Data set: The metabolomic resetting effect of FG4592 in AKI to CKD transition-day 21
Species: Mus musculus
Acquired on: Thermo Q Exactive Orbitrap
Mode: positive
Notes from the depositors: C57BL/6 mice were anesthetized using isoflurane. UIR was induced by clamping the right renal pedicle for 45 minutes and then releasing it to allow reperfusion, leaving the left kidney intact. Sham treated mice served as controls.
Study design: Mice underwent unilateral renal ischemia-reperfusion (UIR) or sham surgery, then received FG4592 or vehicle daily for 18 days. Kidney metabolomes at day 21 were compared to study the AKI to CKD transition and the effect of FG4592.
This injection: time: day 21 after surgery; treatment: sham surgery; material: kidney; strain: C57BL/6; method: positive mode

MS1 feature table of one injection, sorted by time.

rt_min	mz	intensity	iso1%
13.39	372.3	3.1e5	-
13.39	330.3	2.9e5	-
13.39	645.3	2.7e5	-
13.39	172.2	1.9e5	-
13.39	180.1	1.8e5	-
13.41	358.3	2.0e6	16
13.41	104.1	1.4e6	-
13.41	361.3	9.9e5	-
13.41	409.2	6.8e5	-
13.41	229.0	2.7e5	-
13.41	169.1	2.2e5	-
13.41	112.0	2.0e5	-
13.41	800.6	1.8e5	-
13.44	424.3	3.0e6	-
13.44	440.4	2.3e6	22
13.44	140.1	1.5e6	-
13.44	114.1	9.7e5	-
13.44	126.1	5.0e5	-
13.44	346.3	4.4e5	-
13.44	328.3	3.9e5	-
13.44	430.4	3.6e5	-
13.44	643.3	2.6e5	-
13.44	160.1	2.5e5	-
13.44	748.6	1.9e5	-
13.46	234.1	1.7e6	-
13.46	286.3	1.7e6	-
13.46	544.3	1.6e6	30
13.46	338.3	1.4e6	24
13.46	179.1	1.3e6	-
13.46	316.3	9.0e5	29
13.46	621.3	9.0e5	35
13.46	252.1	8.2e5	-
13.46	298.3	8.0e5	-
13.46	454.8	7.3e5	-
13.46	254.6	6.6e5	-
13.46	573.5	5.6e5	39
13.46	388.3	5.5e5	-
13.46	199.2	5.4e5	-
13.46	801.7	4.1e5	64
13.46	290.3	4.1e5	-
13.46	746.6	3.7e5	-
13.46	233.6	3.4e5	-
13.46	681.6	3.2e5	-
13.46	301.1	3.1e5	-
13.46	710.5	2.6e5	-
13.46	423.3	2.1e5	-
13.46	133.1	1.9e5	-
13.49	437.2	2.4e6	-
13.49	410.2	1.2e6	-
13.49	188.0	1.1e6	-
13.49	359.7	9.8e5	-
13.49	236.1	8.5e5	-
13.49	358.7	7.2e5	-
13.49	111.1	5.8e5	-
13.49	234.6	5.3e5	-
13.49	360.7	5.0e5	-
13.49	92.7	4.7e5	-
13.49	144.0	4.0e5	-
13.49	146.1	3.8e5	-
13.49	209.2	3.6e5	-
13.49	175.0	3.0e5	-
13.49	146.1	2.9e5	-
13.49	137.1	2.7e5	-
13.49	603.3	2.4e5	-
13.49	252.6	2.1e5	-
13.49	211.1	2.0e5	-
13.51	140.1	2.5e6	-
13.51	235.1	2.2e6	-
13.51	398.4	1.7e6	-
13.51	190.0	1.4e6	-
13.51	137.0	1.2e6	-
13.51	779.5	1.2e6	-
13.51	488.5	9.5e5	42
13.51	235.6	7.6e5	-
13.51	378.8	7.2e5	-
13.51	353.3	5.9e5	-
13.51	131.1	5.7e5	-
13.51	714.5	5.1e5	61
13.51	381.3	4.7e5	-
13.51	199.2	4.6e5	-
13.51	233.0	4.5e5	-
13.51	355.7	4.3e5	-
13.51	770.4	4.2e5	-
13.51	580.4	4.0e5	-
13.51	713.5	3.5e5	-
13.51	357.7	3.4e5	-
13.51	685.4	3.1e5	-
13.51	338.3	2.8e5	-
13.51	154.1	2.7e5	-
13.51	218.0	2.6e5	-
13.51	392.8	1.9e5	-
13.54	432.2	3.3e6	-
13.54	379.8	3.1e6	33
13.54	422.4	2.9e6	29
13.54	256.1	2.7e6	6
13.54	359.2	2.4e6	37
13.54	787.7	2.2e6	50
13.54	467.2	1.9e6	18
13.54	785.6	1.8e6	12
13.54	105.0	1.2e6	-
13.54	257.1	1.1e6	-
13.54	697.5	1.1e6	38
13.54	380.3	1.1e6	-
13.54	231.0	1.0e6	-
13.54	328.4	8.2e5	-
13.54	801.7	8.0e5	51
13.54	524.9	6.4e5	-
13.54	468.2	6.3e5	-
13.54	226.0	6.1e5	-
13.54	378.3	5.6e5	-
13.54	216.0	4.6e5	-
13.54	276.2	4.6e5	-
13.54	520.3	4.3e5	-
13.54	379.2	4.1e5	-
13.54	572.4	3.7e5	-
13.54	734.6	3.6e5	48
13.54	510.3	2.6e5	-
13.54	255.1	2.1e5	-
13.54	406.3	2.1e5	-
13.56	281.1	3.6e6	13
13.56	417.2	3.4e6	-
13.56	135.1	3.0e6	-
13.56	401.2	2.3e6	-
13.56	788.6	1.6e6	21
13.56	312.3	1.3e6	-
13.56	299.1	1.2e6	-
13.56	265.3	1.1e6	-
13.56	344.3	1.1e6	22
13.56	886.6	1.0e6	-
13.56	466.4	1.0e6	-
13.56	680.6	9.9e5	-
13.56	718.5	9.6e5	54
13.56	787.6	7.6e5	-
13.56	575.5	7.4e5	43
13.56	789.6	6.7e5	54
13.56	192.0	6.4e5	-
13.56	496.4	5.6e5	-
13.56	221.2	5.5e5	-
13.56	118.1	5.4e5	-
13.56	165.1	5.2e5	-
13.56	671.5	5.1e5	47
13.56	244.1	4.6e5	-
13.56	84.4	4.2e5	-
13.56	800.6	4.1e5	-
13.56	695.5	3.9e5	-
13.56	229.0	3.8e5	-
13.56	447.3	3.7e5	-
13.56	109.2	3.6e5	-
13.56	277.1	3.5e5	-
13.56	688.5	3.5e5	-
13.56	247.2	3.4e5	-
13.56	747.6	3.3e5	-
13.56	123.1	3.0e5	-
13.56	323.3	2.9e5	-
13.56	748.5	2.6e5	-
13.56	186.1	2.4e5	-
13.56	717.5	2.1e5	-
13.59	119.1	3.2e6	-
13.59	398.4	2.3e6	18
13.59	132.1	2.1e6	8
13.59	257.2	8.8e5	-
13.59	390.3	7.1e5	-
13.59	179.0	7.0e5	-
13.59	299.2	6.5e5	-
13.59	444.4	5.9e5	-
13.59	107.1	4.2e5	-
13.59	337.3	3.8e5	-
13.59	146.1	3.7e5	-
13.59	187.1	3.1e5	-
13.59	236.6	2.8e5	-
13.59	437.2	2.7e5	-
13.59	182.0	2.5e5	-
13.59	169.1	2.2e5	-
13.59	738.5	2.1e5	-
13.61	480.3	2.1e6	25
13.61	500.3	1.6e6	-
13.61	366.3	1.5e6	-
13.61	140.1	1.4e6	-
13.61	166.1	1.4e6	17
13.61	538.4	4.3e5	-
13.61	455.8	4.1e5	-
13.61	141.0	3.6e5	-
13.61	810.6	3.3e5	-
13.61	510.4	3.1e5	-
13.61	125.1	2.6e5	-
13.61	219.2	2.2e5	-
13.61	234.7	1.9e5	-
13.64	400.3	3.0e6	-
13.64	376.3	2.3e6	-
13.64	344.3	1.3e6	22
13.64	376.8	1.3e6	-
13.64	182.0	1.1e6	-
13.64	135.1	4.6e5	-
13.64	806.6	2.2e5	-
13.64	112.1	2.0e5	-
13.66	194.1	2.4e6	-
13.66	101.1	2.0e6	-
13.66	413.3	1.7e6	-
13.66	183.0	1.3e6	-
13.66	298.3	1.2e6	22
